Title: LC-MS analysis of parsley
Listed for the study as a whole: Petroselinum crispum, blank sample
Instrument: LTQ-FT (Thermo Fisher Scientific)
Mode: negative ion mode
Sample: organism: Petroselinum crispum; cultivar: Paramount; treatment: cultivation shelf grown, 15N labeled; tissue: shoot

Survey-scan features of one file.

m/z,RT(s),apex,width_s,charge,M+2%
441.088,833,4.5e5,8,-,-
309.046,833,4.2e5,10,1,-
337.077,833,4.0e5,8,1,-
819.204,833,2.5e5,8,-,-
781.224,833,2.4e5,8,-,-
795.204,833,2.2e5,8,-,-
643.172,833,1.9e5,10,1,-
175.024,833,1.8e5,10,-,-
527.073,833,1.5e5,8,-,-
513.109,833,1.3e5,6,-,-
485.099,834,3.8e5,8,1,5
617.127,834,1.8e5,10,1,10
471.135,834,1.4e5,8,-,-
603.141,834,1.2e5,8,1,-
619.142,836,3.1e5,7,1,6
309.067,836,2.6e5,10,1,6
559.151,838,4.1e5,8,1,3
517.141,840,1.9e5,14,1,-
203.019,852,1.2e5,8,-,-
379.052,856,2.1e5,22,1,-
203.020,858,2.8e5,15,1,-
203.019,858,2.2e5,17,1,-
787.118,858,1.5e5,18,1,6
407.046,860,9.9e5,15,1,2
545.135,860,9.2e5,22,1,3
445.002,860,3.2e5,18,1,7
649.029,860,1.3e5,15,1,6
475.130,874,4.3e5,20,1,2
763.118,887,1.2e5,46,1,5
650.985,890,1.8e5,49,-,-
533.135,894,2.5e5,49,1,3
191.019,901,1.9e5,25,1,2
191.020,901,1.7e5,38,1,3
421.002,903,4.4e5,49,-,-
191.020,910,1.3e5,9,-,-
253.093,915,5.4e5,26,1,-
253.093,927,5.3e5,28,1,-
475.130,955,2.1e5,94,-,-
309.067,1205,3.4e5,9,1,-
619.172,1205,1.7e5,9,1,5
501.094,1207,4.8e5,8,1,3
191.019,1207,1.4e5,6,1,-
513.094,1207,1.2e5,6,1,-
191.019,1209,1.3e5,11,1,-
617.126,1242,2.0e5,16,1,7
723.256,1257,2.8e5,17,1,6
383.119,1257,2.7e5,15,1,4
386.138,1267,1.9e5,68,-,-
253.093,1270,1.3e6,19,1,1
385.135,1274,1.8e6,70,-,-
339.129,1276,4.4e5,61,1,-
253.093,1281,7.6e5,16,-,-
457.156,1361,1.5e5,43,1,2
415.145,1384,1.7e5,15,1,2
297.119,1391,1.3e5,12,1,2
415.145,1420,6.2e5,15,1,1
517.177,1420,1.3e5,12,1,2
369.140,1420,1.2e5,15,1,-
487.166,1423,3.1e5,17,1,2
541.097,1483,1.9e5,22,1,8
647.203,1483,1.3e5,11,1,6
727.229,1491,2.5e5,12,1,5
725.272,1493,1.8e5,10,1,6
473.151,1493,1.3e5,18,1,-
385.135,1495,7.4e6,14,1,1
339.129,1495,2.1e6,14,1,1
455.140,1495,8.9e5,14,1,2
661.183,1499,2.8e5,12,1,6
635.240,1505,1.2e5,19,1,-
295.103,1512,1.5e5,13,-,-
397.135,1522,2.3e5,29,1,2
295.103,1534,1.8e5,24,-,-
295.103,1565,2.1e5,9,1,2
541.097,1567,2.6e5,12,1,7
397.135,1574,3.0e5,14,1,1
267.108,1602,8.7e5,18,1,1
267.108,1626,1.4e5,31,-,-
455.140,1635,5.7e5,21,1,2
411.151,1635,1.4e5,21,1,2
911.288,1635,1.2e5,14,1,11
429.161,1647,1.2e5,14,1,-
353.145,1664,1.3e6,17,-,-
423.060,1664,1.8e5,19,1,5
809.292,1666,6.4e5,11,1,8
647.240,1666,6.1e5,13,1,5
455.140,1668,2.3e5,15,1,3
399.150,1687,8.9e6,15,1,1
353.145,1687,2.2e6,15,1,1
471.172,1687,7.9e5,15,1,2
487.167,1687,1.6e5,15,1,-
753.303,1687,1.3e5,11,1,8
423.060,1711,1.8e5,14,1,3
677.252,1713,1.3e5,12,1,4
593.173,1715,3.9e5,14,1,4
609.204,1715,1.2e5,16,1,-
727.231,1718,2.1e5,19,1,6
587.182,1720,1.3e7,14,1,6
249.098,1720,5.7e5,16,1,1
653.230,1720,4.7e5,19,1,-
293.088,1720,4.2e5,19,-,-
